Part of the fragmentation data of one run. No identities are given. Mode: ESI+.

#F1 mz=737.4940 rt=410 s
- >33%: 735.4879
- 8-33%: 737.4948

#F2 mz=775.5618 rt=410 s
- >33%: 255.2311
- 8-33%: 256.2346, 775.5621
- <8%: 89.0604, 133.0851, 177.1125, 757.5276, 758.5381

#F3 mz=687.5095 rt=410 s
- >33%: 255.2313
- 8-33%: 256.2344, 669.4785, 687.5095
- <8%: 89.0598, 133.0848, 177.1110, 463.2527, 670.4844

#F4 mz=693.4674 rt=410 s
- >33%: 691.4612
- 8-33%: 693.4669

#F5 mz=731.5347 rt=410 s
- >33%: 255.2313
- 8-33%: 256.2342, 731.5330
- <8%: 89.0595, 133.0853, 177.1105, 507.2780, 713.5041, 714.5131

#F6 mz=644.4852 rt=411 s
- >33%: 255.2312, 642.4786
- 8-33%: 256.2343, 625.4529
- <8%: 89.0595, 133.0852, 257.2375, 419.2254, 626.4575, 644.4849

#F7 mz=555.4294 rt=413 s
- >33%: 255.2308
- 8-33%: 256.2338, 537.3987
- <8%: 89.0586, 133.0849, 257.2378, 538.4035, 555.4291

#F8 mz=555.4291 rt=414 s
- >33%: 255.2310
- 8-33%: 256.2352, 537.4008, 555.4290
- <8%: 89.0595, 133.0848, 538.4026

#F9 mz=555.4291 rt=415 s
- >33%: 255.2309
- 8-33%: 256.2348, 537.3993, 555.4296
- <8%: 89.0597, 133.0843, 257.2377, 538.4014

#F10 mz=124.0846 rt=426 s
- >33%: 124.0867
- <8%: 96.0458

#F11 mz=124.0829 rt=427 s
- >33%: 83.0606, 94.0654, 99.9483

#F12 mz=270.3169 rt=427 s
- >33%: 270.3154
- 8-33%: 95.0845
- <8%: 104.0066

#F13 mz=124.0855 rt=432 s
- >33%: 124.0866
- <8%: 83.0584

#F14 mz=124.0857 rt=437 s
- >33%: 124.0867
- <8%: 83.0591

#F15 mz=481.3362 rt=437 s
- >33%: 283.2623
- 8-33%: 89.0597, 133.0845, 177.1129, 284.2650, 479.3324
- <8%: 87.0425, 93.0717, 117.0878, 131.0722, 146.0920, 155.0966, 199.1670, 206.1152, 233.1586, 242.2756, 274.1922, 283.2026, 288.0575, 299.0836, 331.1479, 347.3125, 362.2113, 421.2561, 426.3391, 437.4048, 478.4929, 478.8773

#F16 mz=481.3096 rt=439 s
- >33%: 283.2618, 481.3076
- 8-33%: 89.0595, 133.0850, 284.2643
- <8%: 87.0433, 102.0676, 131.0680, 146.0927, 177.1109, 221.1382, 239.2370, 265.1614, 285.2668

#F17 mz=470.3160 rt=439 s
- >33%: 283.2628
- 8-33%: 284.2645
- <8%: 81.0692, 85.1013, 86.1029, 95.0845, 99.1166, 120.0430, 133.0873, 141.0877, 145.1010, 177.1135, 178.1162, 188.1026, 189.1044, 199.0922, 236.0957, 239.2386, 287.7182, 339.2558, 351.2544, 351.7446, 421.2498, 423.0806, 429.2458, 463.1160, 467.5342, 468.3965

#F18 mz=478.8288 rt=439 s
- >33%: 283.2629
- 8-33%: 89.0602, 133.0847, 284.2668
- <8%: 85.1007, 87.0438, 95.0818, 109.1003, 175.0930, 177.1128, 221.1379, 239.2378, 240.2424, 329.2323, 470.3222

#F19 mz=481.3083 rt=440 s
- >33%: 283.2624, 481.3068
- 8-33%: 133.0851
- <8%: 87.0442, 89.0594, 131.0704, 177.1089, 221.1363, 239.2324, 265.1606, 284.2657, 285.2733, 470.8137, 479.3289

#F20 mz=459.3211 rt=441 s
- >33%: 283.2625
- 8-33%: 89.0592, 133.0845, 177.1110, 284.2662
- <8%: 85.1013, 87.0425, 97.1011, 99.1154, 124.0817, 175.0941, 239.2348, 240.2376, 301.0862, 340.2202

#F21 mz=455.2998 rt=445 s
- >33%: 455.3017
- 8-33%: 233.1274, 261.2615, 436.3292, 453.3752
- <8%: 166.1687, 171.1350, 177.1132, 196.0782, 303.2307, 359.2159, 361.1026, 380.7107, 413.2442, 452.5421, 453.3126, 453.5161

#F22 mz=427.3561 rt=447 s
- >33%: 425.2886
- 8-33%: 120.0824, 165.0949, 166.0837, 215.1720, 233.1982, 382.3346, 409.3539, 410.3548, 427.3617
- <8%: 97.0628, 97.0960, 109.0984, 121.1047, 132.0757, 135.0490, 135.1165, 151.0625, 153.9712, 163.1110, 163.1438, 187.1489, 203.1730, 219.1822, 271.2117, 302.2657, 366.2865, 382.3078

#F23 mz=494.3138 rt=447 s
- >33%: 283.2612
- 8-33%: 284.2664, 309.2838
- <8%: 83.0857, 89.0575, 97.0992, 102.0767, 103.0414, 121.0665, 133.0838, 164.1009, 177.1114, 192.0480, 227.1178, 255.2372, 259.9965, 265.2472, 284.2203, 285.2289, 285.2682, 307.3078, 348.6992, 350.2142, 375.2046, 406.8103, 468.3436, 475.3761, 491.3120

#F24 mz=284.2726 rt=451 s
- >33%: 100.9268, 105.0701, 111.0795, 111.1176, 125.0940, 127.1110, 164.1567, 181.1539, 242.2424, 265.2522, 282.3416

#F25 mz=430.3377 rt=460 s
- >33%: 120.0807, 166.0852
- <8%: 91.0552, 121.0848, 133.0865, 135.0803, 137.0588, 139.1086, 149.0603, 151.0139, 155.0612, 166.1701, 167.0524, 167.0895, 178.9678, 191.0803, 196.9386, 221.0528, 266.2506, 314.2801, 318.1977, 384.3178, 385.3458, 415.3430, 428.1537, 428.3044, 428.3635

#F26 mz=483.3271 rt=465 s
- >33%: 481.3507, 483.3315
- 8-33%: 117.0554
- <8%: 87.0436, 125.0923, 135.1149, 147.1139, 191.0994, 205.0786, 206.1133, 227.1963, 253.0287, 271.1550, 271.9518, 322.3081, 361.9412, 381.8676, 391.3547, 396.3463, 441.2342, 464.2838, 464.3878, 465.5306, 466.8335, 480.3888, 480.4248, 481.2595

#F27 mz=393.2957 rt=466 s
- >33%: 393.2960
- 8-33%: 86.0951, 335.1820, 351.1827, 371.8537, 377.3259, 391.4179
- <8%: 87.0445, 87.0991, 124.0743, 132.1049, 133.0973, 226.0621, 305.2513, 351.2542, 371.2944

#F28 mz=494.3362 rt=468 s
- >33%: 98.9844, 171.1352, 227.2019, 228.2045, 433.3269
- 8-33%: 87.0443, 117.0896, 124.0864, 128.1161, 133.0847, 143.0826, 155.0085, 155.0995, 172.1397, 190.1196, 199.1734, 215.1731, 227.2267, 255.1788, 283.1745, 363.1794, 374.7504, 375.2957, 412.2358, 435.3650, 452.3130, 465.0765, 491.3968

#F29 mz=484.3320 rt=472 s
- >33%: 311.2953
- 8-33%: 115.1085, 124.1185, 312.2989, 351.2211, 482.3529
- <8%: 83.0835, 85.1019, 95.0849, 97.1038, 123.1152, 134.0905, 135.1151, 151.0964, 155.1771, 171.1398, 177.1104, 188.0081, 200.1189, 232.1254, 233.1678, 267.2690, 304.6989, 423.3259, 481.2625, 481.5622, 482.2730, 482.4090

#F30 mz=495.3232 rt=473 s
- >33%: 311.2937, 495.3239
- 8-33%: 89.0587, 133.0849, 177.1109, 312.2982
- <8%: 87.0435, 102.0681, 117.0902, 123.1180, 155.0863, 178.1130, 221.1432, 265.1653, 267.2692, 313.3013, 321.2364, 397.2511, 484.3340, 493.3511

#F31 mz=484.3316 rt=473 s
- >33%: 311.2952
- 8-33%: 87.0467, 312.2998
- <8%: 81.0313, 84.0888, 86.1055, 95.0843, 117.0920, 123.1185, 125.1333, 137.0594, 139.1505, 155.1011, 177.1169, 188.1011, 221.1440, 231.2034, 264.1888, 265.1685, 267.2686, 268.2762, 285.2650, 311.2424, 313.3078, 343.2431, 382.3615, 481.3031, 482.3995

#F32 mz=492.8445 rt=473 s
- >33%: 311.2929
- 8-33%: 89.0596, 133.0869, 312.2970
- <8%: 87.0414, 96.0885, 98.9848, 107.0732, 109.1009, 121.1012, 123.1154, 146.0964, 147.1180, 155.0066, 155.0952, 166.0902, 177.1175, 199.1245, 221.1325, 311.2409, 313.3049, 321.7275, 343.2466, 363.2918, 463.8792, 484.3391, 485.2964

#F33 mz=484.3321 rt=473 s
- >33%: 311.2935
- 8-33%: 133.0869, 312.2970
- <8%: 83.0851, 89.0611, 95.0885, 97.1002, 100.0881, 111.0775, 115.1130, 123.1135, 177.1175, 188.0995, 210.1227, 214.1527, 254.1409, 267.2634, 268.2762, 309.3663, 311.2429, 367.2129, 378.2383, 393.2030, 465.3786, 481.2596, 481.3421, 482.3470, 482.3989

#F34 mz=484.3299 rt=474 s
- >33%: 311.2943
- 8-33%: 133.0841, 267.2684, 312.2970
- <8%: 83.0838, 85.0995, 89.0582, 95.0791, 97.0679, 105.0695, 107.0839, 113.1313, 117.0896, 137.1187, 152.1524, 175.0999, 188.1095, 271.1846, 282.8212, 283.1743, 351.2034, 351.6950, 359.2030, 375.1903, 383.1521, 481.2729, 481.3492, 482.3733

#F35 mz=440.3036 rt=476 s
- >33%: 89.0604, 97.0970, 109.1009, 111.1113, 123.1147, 133.0846, 137.1334, 178.1250, 178.1728, 285.8119, 311.2982, 312.2950, 365.3194, 367.3296, 438.4960
- 8-33%: 79.0521, 90.0656, 95.0864, 155.0142, 267.2498, 323.3251, 379.2385, 423.2031, 423.3150, 437.1920, 437.3248

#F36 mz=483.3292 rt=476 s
- >33%: 483.3310
- 8-33%: 127.0385, 131.0915, 171.0135, 199.1727, 251.9825, 284.3216, 290.2478, 364.2956, 406.2663, 422.4252, 464.2831
- <8%: 117.0868, 204.1055, 302.3602, 311.3136, 313.2726, 346.1003, 353.2373, 361.2952, 422.3743, 465.3957, 475.0418, 479.2657, 480.5444, 481.1538, 481.2469, 481.8100

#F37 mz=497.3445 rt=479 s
- >33%: 494.5695, 497.3408
- 8-33%: 495.5699
- <8%: 147.0963, 155.0043, 171.1378, 177.1135, 238.1868, 263.9346, 279.1876, 311.2952, 313.2415, 358.2591, 401.6529, 421.1533, 424.7029, 433.7430, 440.4048, 476.3748, 480.3933, 493.7457, 495.3214, 495.5160

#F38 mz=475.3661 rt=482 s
- >33%: 311.2963
- 8-33%: 124.0791, 312.2982, 387.3614, 422.7455, 473.3118
- <8%: 98.9839, 131.0845, 138.1381, 208.1329, 209.0988, 270.2804, 280.0659, 284.2568, 307.1031, 311.7807, 312.2552, 365.1692, 420.2266, 429.3662, 471.0079, 473.4834

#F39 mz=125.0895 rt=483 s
- >33%: 83.0587, 83.0847, 108.0612

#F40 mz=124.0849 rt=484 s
- >33%: 124.0855
- <8%: 81.0668, 83.0598, 84.0403, 107.0593

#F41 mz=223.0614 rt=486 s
- >33%: 207.0331, 223.0618
- 8-33%: 126.9693, 155.9719, 162.9652, 182.9619, 200.9745, 209.0088, 213.0027

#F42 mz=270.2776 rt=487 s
- >33%: 114.0901, 163.0934, 268.2584

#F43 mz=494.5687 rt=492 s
- >33%: 494.5631
- 8-33%: 98.9846
- <8%: 91.0553, 145.0980, 163.1527, 210.1759, 247.2274, 255.2254, 271.0945, 281.8449, 287.8074, 311.1653, 312.2985, 317.3197, 327.1698, 370.7311, 427.8546, 437.3585, 451.3079, 453.3236, 459.2432, 475.2957, 491.3378, 491.3763, 491.4475, 492.5350

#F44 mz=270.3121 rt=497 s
- >33%: 270.3118
- 8-33%: 252.3140
- <8%: 85.1015, 118.1234, 127.1454, 141.1589, 213.1197, 242.2291

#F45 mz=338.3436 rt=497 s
- >33%: 338.3391
- 8-33%: 109.1000, 321.3172
- <8%: 93.0711, 111.1169, 125.0927, 128.1046, 135.1174, 153.1256, 166.0518, 177.1594, 178.1244, 179.0831, 184.1645, 191.1802, 198.1785, 207.1252, 212.2013, 241.1177, 265.2538, 282.2770, 283.2855, 295.1903, 297.2917, 303.3115, 335.7184, 336.3150

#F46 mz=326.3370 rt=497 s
- >33%: 326.3402
- 8-33%: 99.0454, 189.1544, 246.7267, 285.2965, 286.3167, 324.3295
- <8%: 97.1010, 203.8827, 210.0186, 235.2408, 250.9972, 284.2878, 287.3121, 307.2188

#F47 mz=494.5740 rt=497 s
- >33%: 494.5683
- <8%: 98.9826, 116.9997, 117.0560, 117.0934, 204.9505, 215.1576, 225.1795, 237.1462, 239.1091, 243.1901, 267.1743, 270.3120, 293.8592, 331.8393, 355.3315, 365.1028, 416.9590, 433.3406, 435.3622, 450.3327, 477.4079, 479.7058, 489.2146, 491.5369, 492.4168, 492.5021, 492.5529

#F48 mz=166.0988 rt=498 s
- >33%: 124.0855, 166.0972
- <8%: 83.0624, 120.0777, 125.0728

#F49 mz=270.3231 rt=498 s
- >33%: 87.1041, 187.0979, 226.1335

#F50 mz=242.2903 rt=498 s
- >33%: 85.1026, 86.1050, 147.1058, 174.9019

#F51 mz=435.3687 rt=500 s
- >33%: 98.9836
- 8-33%: 116.9941, 433.3025
- <8%: 149.0197, 166.9630, 172.1301, 173.1133, 182.9957, 216.9803, 267.1661, 284.2709, 353.1431, 397.8974

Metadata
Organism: Homo sapiens
Acquired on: maXis impact HD
Method: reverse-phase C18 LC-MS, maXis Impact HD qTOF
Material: stool (fecal swab)
Extract: 90% ethanol-water
Dataset: American Gut Phase 1 - Metabolomics
Keywords: human, stool, fecal, metabolome
